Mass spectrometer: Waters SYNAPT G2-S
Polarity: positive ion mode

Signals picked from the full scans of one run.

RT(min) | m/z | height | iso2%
0.40 | 363.0950 | 1.9e6 | 2
0.40 | 299.1026 | 4.6e5 | 2
0.40 | 257.0921 | 3.2e5 | 1
0.40 | 315.1930 | 1.0e5 | 3
0.40 | 295.0712 | 3.9e4 | -
0.40 | 321.0845 | 2.2e4 | 3
0.40 | 377.0744 | 2.1e4 | -
0.40 | 239.0814 | 1.8e4 | -
0.40 | 213.1023 | 1.4e4 | -
0.40 | 479.1062 | 1.4e4 | -
0.40 | 255.1127 | 1.4e4 | -
0.40 | 380.2241 | 1.1e4 | -
0.40 | 393.1359 | 1.0e4 | -
0.40 | 277.1798 | 1.0e4 | -
0.40 | 281.0927 | 8.1e3 | -
0.40 | 253.0608 | 7.8e3 | -
0.40 | 178.0498 | 6.8e3 | -
0.40 | 271.2632 | 6.3e3 | -
0.40 | 419.0846 | 5.9e3 | -
0.40 | 219.1745 | 5.8e3 | -
0.40 | 297.1233 | 5.7e3 | -
0.40 | 352.1934 | 5.4e3 | -
0.40 | 397.1028 | 5.2e3 | -
0.40 | 347.1830 | 5.2e3 | -
0.40 | 431.0093 | 5.0e3 | 44
0.40 | 525.2018 | 4.7e3 | -
0.40 | 339.1979 | 4.6e3 | -
0.40 | 397.1523 | 4.6e3 | 19
0.40 | 291.1953 | 4.5e3 | -
0.40 | 329.0222 | 4.5e3 | -
0.40 | 421.2507 | 4.4e3 | -
0.40 | 375.1704 | 4.0e3 | -
0.40 | 415.2110 | 3.9e3 | -
0.40 | 150.0550 | 3.6e3 | -
0.40 | 331.1879 | 3.6e3 | -
0.40 | 319.1051 | 3.4e3 | -
0.40 | 205.1222 | 3.4e3 | -
0.40 | 107.0492 | 3.4e3 | -
0.40 | 373.0462 | 3.2e3 | -
0.40 | 203.1064 | 3.0e3 | -
0.40 | 341.8481 | 2.8e3 | -
0.40 | 241.0964 | 2.8e3 | -
0.40 | 393.2199 | 2.7e3 | -
0.40 | 297.0865 | 2.7e3 | -
0.40 | 341.4662 | 2.6e3 | -
0.40 | 236.8335 | 2.5e3 | -
0.40 | 403.0351 | 2.5e3 | -
0.40 | 431.0827 | 2.5e3 | -
0.40 | 341.7630 | 2.4e3 | -
0.40 | 341.8303 | 2.4e3 | -
0.40 | 277.0944 | 2.3e3 | -
0.40 | 353.1947 | 2.2e3 | -
0.40 | 425.0654 | 2.1e3 | -
0.40 | 398.2344 | 2.0e3 | -
0.40 | 771.1153 | 1.9e3 | -
0.40 | 98.9614 | 1.9e3 | -
0.40 | 341.8762 | 1.8e3 | -
0.40 | 341.5115 | 1.8e3 | -
0.40 | 385.1053 | 1.7e3 | -
0.40 | 781.1449 | 1.7e3 | -
0.40 | 215.0811 | 1.7e3 | -
0.40 | 341.4904 | 1.7e3 | -
0.40 | 341.7109 | 1.7e3 | -
0.40 | 249.1842 | 1.7e3 | -
0.40 | 583.0340 | 1.7e3 | -
0.40 | 155.9744 | 1.6e3 | -
0.40 | 118.9673 | 1.6e3 | -
0.40 | 341.4040 | 1.6e3 | -
0.40 | 130.9584 | 1.5e3 | -
0.40 | 399.0285 | 1.5e3 | -
0.40 | 337.1819 | 1.5e3 | -
0.40 | 370.2041 | 1.5e3 | -
0.40 | 163.1118 | 1.5e3 | -
0.40 | 448.0726 | 1.5e3 | -
0.40 | 341.5456 | 1.5e3 | -
0.40 | 132.9560 | 1.4e3 | -
0.40 | 395.0318 | 1.4e3 | -
0.40 | 172.9561 | 1.4e3 | -
0.40 | 244.2632 | 1.4e3 | -
0.40 | 341.5611 | 1.3e3 | -
0.40 | 191.9408 | 1.3e3 | -
0.40 | 561.0509 | 1.3e3 | -
0.40 | 313.0501 | 1.3e3 | -
0.40 | 184.0934 | 1.3e3 | -
0.40 | 124.0395 | 1.2e3 | -
0.40 | 388.9994 | 1.2e3 | -
0.40 | 363.7546 | 1.2e3 | -
0.40 | 778.1126 | 1.2e3 | -
0.40 | 137.9641 | 1.2e3 | -
0.40 | 345.2037 | 1.2e3 | -
0.40 | 174.0188 | 1.2e3 | -
0.40 | 341.6729 | 1.1e3 | -
0.40 | 363.5783 | 1.1e3 | -
0.40 | 363.3530 | 1.1e3 | -
0.40 | 118.0650 | 1.1e3 | -
0.40 | 329.1765 | 1.1e3 | -
0.40 | 145.9895 | 1.1e3 | -
0.40 | 147.0804 | 1.1e3 | -
0.40 | 127.9794 | 1.1e3 | -
0.40 | 331.1667 | 1.0e3 | -
